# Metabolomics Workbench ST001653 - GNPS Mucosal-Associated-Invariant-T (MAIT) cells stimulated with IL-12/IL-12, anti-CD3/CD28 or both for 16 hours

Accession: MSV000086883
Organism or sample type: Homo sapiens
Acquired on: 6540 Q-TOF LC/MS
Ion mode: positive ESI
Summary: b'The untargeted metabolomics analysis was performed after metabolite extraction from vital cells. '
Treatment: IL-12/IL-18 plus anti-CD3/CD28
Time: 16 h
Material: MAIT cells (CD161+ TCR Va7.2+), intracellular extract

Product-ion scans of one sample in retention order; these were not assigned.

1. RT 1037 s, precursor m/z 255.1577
78.0319 58
85.0617 47
95.0472 100
99.1234 27
102.0919 47
128.0897 52
133.0634 38
133.0834 18
181.0850 21
214.1153 31

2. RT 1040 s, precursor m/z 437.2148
68.0233 100
83.0103 16
98.0340 59
127.0365 19
155.0675 22
183.0611 17
198.0854 20
390.2007 38
391.2054 20
437.2178 31

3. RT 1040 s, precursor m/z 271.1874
69.0710 22
103.0128 29
116.9484 9
180.1484 22
188.2206 34
241.2338 9
254.2466 20
256.2606 12
257.1127 9
271.1887 100

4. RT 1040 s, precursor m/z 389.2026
73.0279 84
116.0779 84
155.0644 71
189.0177 100
190.1058 76
209.0794 91
273.0243 89
317.1668 64
332.2196 92
374.0881 68

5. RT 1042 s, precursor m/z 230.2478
60.9219 15
61.9855 16
71.0833 45
122.0959 73
138.1149 16
186.1217 40
197.1174 29
200.1425 45
212.2328 42
230.2442 100

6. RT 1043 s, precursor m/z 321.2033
73.0274 30
93.0682 13
121.0647 36
121.0998 16
154.9916 13
171.0297 13
184.8848 18
187.1105 31
251.1265 21
321.2043 100

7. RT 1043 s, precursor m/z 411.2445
73.0280 19
87.0462 16
90.9781 19
237.0767 13
291.1571 11
325.4031 12
371.0580 13
381.0550 19
394.2556 16
411.2437 100

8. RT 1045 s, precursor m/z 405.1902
80.9471 6
81.0709 4
87.0458 4
89.0569 3
90.9746 3
133.0819 4
335.2305 3
348.1031 4
390.2704 3
405.1886 100

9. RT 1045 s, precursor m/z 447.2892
90.9771 7
164.0766 9
169.0849 9
267.0780 6
301.1918 7
389.1938 7
391.2007 7
418.2614 7
432.2547 7
447.2932 100

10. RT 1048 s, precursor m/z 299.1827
82.9451 8
82.9647 2
105.0344 12
113.0577 3
133.0833 7
185.8702 8
185.8822 6
192.1408 5
227.2180 12
299.1830 100

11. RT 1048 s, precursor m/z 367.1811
64.9783 42
83.0087 47
129.0193 54
144.0635 100
145.0851 70
189.1215 41
279.1564 40
321.1179 80
323.7291 46
349.1616 39

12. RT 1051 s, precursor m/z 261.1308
84.9582 37
92.0562 6
96.9937 12
115.9012 3
141.0567 12
161.0455 9
161.1529 5
189.0171 5
202.0703 11
261.1305 100

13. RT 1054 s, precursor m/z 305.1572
85.0287 8
120.9518 4
160.8864 12
163.1095 19
189.0200 8
199.9425 5
242.2470 7
264.1239 4
276.1763 4
305.1575 100

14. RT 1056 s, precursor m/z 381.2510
71.0839 36
90.9773 41
141.0352 34
142.0257 17
144.0206 32
236.9639 20
240.2391 20
241.2302 26
278.1848 34
381.2531 100

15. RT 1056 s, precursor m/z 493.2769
89.0587 5
101.0587 5
149.0614 3
152.0684 4
231.1538 4
288.9239 6
407.2400 2
447.2025 3
478.5805 5
493.2759 100

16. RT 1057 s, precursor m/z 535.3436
81.0695 4
206.8938 4
259.0410 4
348.9719 4
448.2516 3
491.2450 3
492.3062 3
497.1149 4
507.8428 4
535.3442 100

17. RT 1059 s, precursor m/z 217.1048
69.0695 86
91.0214 58
92.0478 42
107.9277 10
112.1160 18
116.9523 16
127.0067 83
158.1073 100
163.1099 18
217.1026 100

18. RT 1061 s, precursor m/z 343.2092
71.0855 3
85.1005 3
240.2323 100
241.2365 26
242.2382 5
343.2096 72

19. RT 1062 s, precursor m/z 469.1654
82.9442 92
90.9759 62
135.0394 87
163.1107 100
267.0682 68
296.9675 58
365.2632 77
441.3049 63
448.2452 64
454.2646 89

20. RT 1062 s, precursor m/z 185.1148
74.0954 22
84.9608 100
87.1239 25
97.9917 43
98.9614 80
99.9692 20
100.9563 55
107.0483 54
130.1587 84
131.1611 40

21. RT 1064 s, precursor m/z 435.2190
89.0600 9
123.0407 10
133.0629 12
181.0976 6
261.1090 8
309.1042 11
375.3255 6
379.1714 100
380.1758 33
405.2558 19

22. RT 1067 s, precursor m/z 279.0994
80.9446 71
82.0546 23
97.0657 51
121.0635 82
139.0737 91
151.0328 17
165.0899 100
175.1423 41
186.1388 24
191.1044 53

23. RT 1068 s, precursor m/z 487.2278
87.0798 4
90.9766 6
177.0000 6
198.0810 5
216.9231 4
376.1823 4
419.2401 100
420.2454 26
421.2448 6
487.2298 6

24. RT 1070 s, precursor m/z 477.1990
80.9481 29
82.9449 18
107.0084 2
216.9223 4
240.2634 4
379.2036 3
419.2408 100
420.2407 23
421.2487 4
425.7596 2

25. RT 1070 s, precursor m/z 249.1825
67.0711 27
68.0568 48
95.9131 54
112.8946 49
124.9894 100
129.1160 19
150.1584 30
151.9198 13
219.1734 88
227.1424 14

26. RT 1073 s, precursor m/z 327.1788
67.0156 100
85.9974 75
155.9838 31
155.9988 15
195.0968 19
247.0840 15
253.1418 50
253.8011 15
313.0506 22
327.1781 71

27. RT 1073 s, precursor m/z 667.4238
207.0675 7
229.1414 6
278.8890 9
339.1511 6
378.8965 12
472.1484 12
543.1418 8
602.1130 7
621.1416 11
667.4235 100

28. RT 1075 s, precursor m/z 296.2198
74.0690 23
80.9487 15
133.0649 94
139.0064 11
144.0402 9
173.0816 21
201.9539 9
221.1708 38
288.9909 19
296.2177 100

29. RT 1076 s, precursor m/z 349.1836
108.0513 13
121.0654 5
136.9184 8
156.0633 14
166.0010 2
199.0922 5
214.0075 7
271.0395 5
291.1944 10
349.1845 100

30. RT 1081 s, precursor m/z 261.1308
60.0790 3
83.0595 9
105.0344 6
133.0646 10
133.0871 2
133.1151 3
149.1086 13
200.1985 5
253.9807 3
261.1323 100

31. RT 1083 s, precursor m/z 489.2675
90.9768 4
101.0579 5
137.0398 7
220.9345 5
226.9508 5
289.0692 5
333.2030 4
365.1467 8
474.3961 5
489.2658 100

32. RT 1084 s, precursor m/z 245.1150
67.0521 40
87.0165 67
100.9889 61
122.1040 52
123.0432 37
124.9890 100
129.0367 41
135.0800 36
136.0794 46
157.9262 54

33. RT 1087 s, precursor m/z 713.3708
117.0909 2
131.0681 2
157.0876 3
286.8328 3
288.9193 2
399.0518 4
570.7063 3
578.6794 3
682.3826 3
713.3716 100

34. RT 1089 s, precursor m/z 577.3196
129.0917 2
235.0968 2
257.1499 2
288.9207 2
299.1075 1
365.0790 2
437.1862 2
470.1333 1
545.2594 2
577.3198 100

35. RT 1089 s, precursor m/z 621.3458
226.9496 2
242.9240 1
296.2441 2
351.2390 2
418.8653 1
437.1923 2
489.2640 2
555.2770 1
559.3013 3
621.3467 100

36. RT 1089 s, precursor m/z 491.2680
80.9489 5
95.0848 6
101.0581 8
278.1005 4
287.1611 4
336.1365 4
365.1513 5
412.7563 4
470.7579 7
491.2688 100

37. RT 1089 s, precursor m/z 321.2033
153.0902 7
177.0874 6
204.1360 6
207.1322 5
224.1020 5
239.1366 4
263.1183 7
287.1287 8
303.1218 5
321.2037 100

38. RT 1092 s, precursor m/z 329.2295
107.0465 16
123.0806 12
197.1093 12
226.2161 10
250.9762 5
262.1440 5
268.2645 13
269.2689 7
274.1118 5
329.2289 100

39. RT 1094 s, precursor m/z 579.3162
87.0448 3
262.9288 2
406.8308 3
409.1720 3
417.2379 3
522.7903 3
535.2851 4
550.3224 4
558.3184 3
579.3176 100

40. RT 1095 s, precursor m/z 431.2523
90.9750 14
93.0290 14
136.0482 10
145.1410 8
158.9642 18
226.9523 8
252.0372 11
381.1981 8
415.2437 8
431.2553 100

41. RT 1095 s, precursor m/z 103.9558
62.9295 64
65.0375 8
77.0389 100
77.0745 6

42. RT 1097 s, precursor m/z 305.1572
73.0657 8
90.9744 13
122.0476 8
123.0391 7
131.0842 12
153.0690 12
213.2421 4
251.0215 4
277.3272 2
305.1576 100

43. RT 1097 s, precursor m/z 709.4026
340.8880 5
400.9678 3
545.8588 3
580.7722 3
651.3802 4
654.8774 3
666.1763 3
666.8321 5
675.3948 3
709.3995 100

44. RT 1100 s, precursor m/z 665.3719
167.0652 3
183.0640 2
288.9195 3
373.8624 2
377.1897 2
439.2448 2
607.3686 10
609.3349 2
637.8835 2
665.3730 100

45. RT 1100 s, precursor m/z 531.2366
89.0605 3
115.0743 3
127.0767 3
161.0552 3
259.9134 3
295.1492 3
423.1967 3
495.2558 4
499.2806 3
531.2334 100

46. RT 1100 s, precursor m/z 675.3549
101.0952 5
145.1222 12
226.9462 4
400.8214 7
404.8241 6
492.7679 6
585.6583 5
607.3655 100
608.3693 51
609.3697 20

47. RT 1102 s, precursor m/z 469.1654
90.9774 41
144.0706 23
145.1193 28
171.1346 26
197.9729 25
259.8545 18
339.0803 29
453.2547 52
461.2230 25
469.1612 100

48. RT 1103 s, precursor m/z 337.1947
64.9751 64
80.9476 54
93.0685 57
96.0880 35
102.0873 44
123.1191 37
127.1102 37
155.1433 100
222.9490 59
304.1479 55

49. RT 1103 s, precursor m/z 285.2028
86.1041 12
90.0903 19
90.9742 23
155.9024 11
164.8691 10
213.0374 18
226.2162 100
227.2164 6
246.1771 11
285.2026 99

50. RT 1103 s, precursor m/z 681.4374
167.0545 2
226.9490 3
383.1644 3
400.7944 4
476.8344 3
567.0463 5
574.7880 4
615.3459 5
635.9339 3
681.4379 100

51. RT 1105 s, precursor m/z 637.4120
171.1355 2
240.1631 6
299.1585 3
362.9197 3
471.9216 3
559.3185 4
564.8530 3
608.3516 3
609.3577 3
637.4121 100

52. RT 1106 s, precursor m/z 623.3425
158.9658 8
226.9505 26
275.1551 8
290.2386 9
446.2419 10
486.8681 8
509.2751 8
558.2902 9
572.3352 9
623.3452 100

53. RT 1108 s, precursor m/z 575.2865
75.0441 5
87.0427 4
89.0570 4
158.9648 6
165.0791 5
334.1485 4
378.7531 4
542.3111 4
560.0042 6
575.2834 100

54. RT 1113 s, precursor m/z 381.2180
142.0358 21
227.1946 8
261.0975 8
291.2282 12
293.2067 10
323.1514 13
323.2496 17
351.2057 10
363.3372 7
381.2188 100

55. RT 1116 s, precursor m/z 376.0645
90.9743 25
138.9186 23
169.1186 18
171.1376 46
183.0753 19
242.8472 20
277.1750 17
319.9998 100
345.1716 18
376.0623 77

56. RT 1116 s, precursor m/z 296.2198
80.0244 65
84.0790 100
95.0835 11
153.8314 16
184.1688 49
244.8802 20
250.1662 12
264.1803 27
265.1362 60
296.2162 61

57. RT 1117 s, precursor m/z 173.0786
85.9414 50
85.9670 9
86.0181 75
92.9016 78
146.0828 100
147.1762 10
160.1010 22

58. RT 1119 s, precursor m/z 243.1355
83.0474 41
175.1486 100
175.1882 8
175.2205 5
184.2036 42
184.2205 19
187.8372 5
196.8646 15
197.1099 62
243.1330 31

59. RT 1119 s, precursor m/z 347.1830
89.0570 29
113.0574 7
176.1109 28
231.1305 16
248.1573 16
286.2958 27
292.1179 11
330.2498 14
331.2334 13
347.1836 100

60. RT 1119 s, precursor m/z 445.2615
82.0347 22
83.0470 30
158.0903 16
171.1373 100
172.1411 17
212.9260 17
228.1496 16
231.0816 23
249.1688 24
403.2270 17
